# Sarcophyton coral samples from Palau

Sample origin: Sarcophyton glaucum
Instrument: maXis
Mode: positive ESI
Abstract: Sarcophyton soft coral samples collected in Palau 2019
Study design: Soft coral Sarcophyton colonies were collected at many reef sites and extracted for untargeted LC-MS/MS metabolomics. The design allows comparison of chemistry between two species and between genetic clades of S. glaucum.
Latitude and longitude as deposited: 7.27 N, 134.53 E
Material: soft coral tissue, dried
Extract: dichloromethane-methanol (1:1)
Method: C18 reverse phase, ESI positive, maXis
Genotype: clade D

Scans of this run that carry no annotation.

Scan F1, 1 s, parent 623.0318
strong (>30%): 623.0321 540.0041
medium (5-30%): 558.0157 541.0063 477.9854 475.9887 457.9804 455.9821 415.9648 413.9707 393.9639 351.9507 331.9432 289.9313
weak (<5%): 478.9835 373.9564 353.9472 125.9636

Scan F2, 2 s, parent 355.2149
strong (>30%): 355.2164
medium (5-30%): 353.2011
weak (<5%): 353.1586 225.1089 223.1422 197.1103 164.1262 159.0910 131.0591

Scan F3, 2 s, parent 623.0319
strong (>30%): 623.0320 540.0035 477.9862
medium (5-30%): 558.0159 541.0070 475.9893 455.9825 415.9659 413.9697 393.9639 351.9520 331.9431 289.9301
weak (<5%): 478.9843 457.9792 353.9493 291.9249 290.9144

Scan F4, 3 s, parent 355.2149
strong (>30%): 355.2160
medium (5-30%): 353.1993
weak (<5%): 297.1334 294.8839 276.8723 195.0984 187.0909 131.0556 90.9415

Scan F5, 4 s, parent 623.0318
strong (>30%): 623.0319 558.0137 540.0037 477.9850
medium (5-30%): 541.0086 475.9894 455.9833 415.9666 413.9705 393.9627 351.9495 331.9428 289.9309
weak (<5%): 457.9797 329.9471 291.9276 290.9148 269.9237

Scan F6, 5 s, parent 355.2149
strong (>30%): 355.2149
medium (5-30%): 353.1998
weak (<5%): 353.1546 337.1677 331.2097 329.2097 282.9195 225.1123 211.0511 197.1125 169.0757 161.0707 159.0943 150.9196 116.9549 107.0549 97.0345 90.9431

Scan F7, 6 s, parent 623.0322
strong (>30%): 623.0325 540.0042 477.9861
medium (5-30%): 558.0153 541.0063 475.9909 457.9803 455.9830 415.9670 413.9713 393.9628 351.9506 331.9436
weak (<5%): 391.9699 291.9240 290.9150 289.9312 269.9228

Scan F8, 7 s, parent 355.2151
strong (>30%): 355.2140
medium (5-30%): 353.2029
weak (<5%): 353.1623 297.1398 267.8584 225.1119 211.1278 173.1092 171.0912 158.9471 157.0817 145.0727

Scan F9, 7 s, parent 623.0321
strong (>30%): 623.0320 540.0038 477.9844
medium (5-30%): 558.0151 541.0069 475.9913 455.9826 415.9659 413.9709 393.9636 351.9512 331.9424 289.9310
weak (<5%): 478.9807 457.9794 287.9365 269.9229

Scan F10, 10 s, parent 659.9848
strong (>30%): 356.2198 355.2151 353.1986 342.1994 341.1982
medium (5-30%): 359.2508 359.2160 358.2210 357.1931 356.1839 355.1808 345.2284 343.2152 343.1769 340.1924 339.1815 327.2186 325.2040

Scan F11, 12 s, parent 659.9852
strong (>30%): 357.1929 356.2206 355.2155 355.1783 353.2000 341.1987 339.1814 327.2178
medium (5-30%): 359.2490 359.2033 356.1879 345.2297 344.2160 343.2125 343.1697 342.2015 340.1829 325.2024

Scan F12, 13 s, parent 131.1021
strong (>30%): 72.0441
medium (5-30%): 119.0008 114.0718 109.9797 104.9719 102.9880 101.9906 100.9881 97.0438 86.9582 82.9740
weak (<5%): 127.9914 120.9998 98.0476 87.9598 68.9455 60.0170
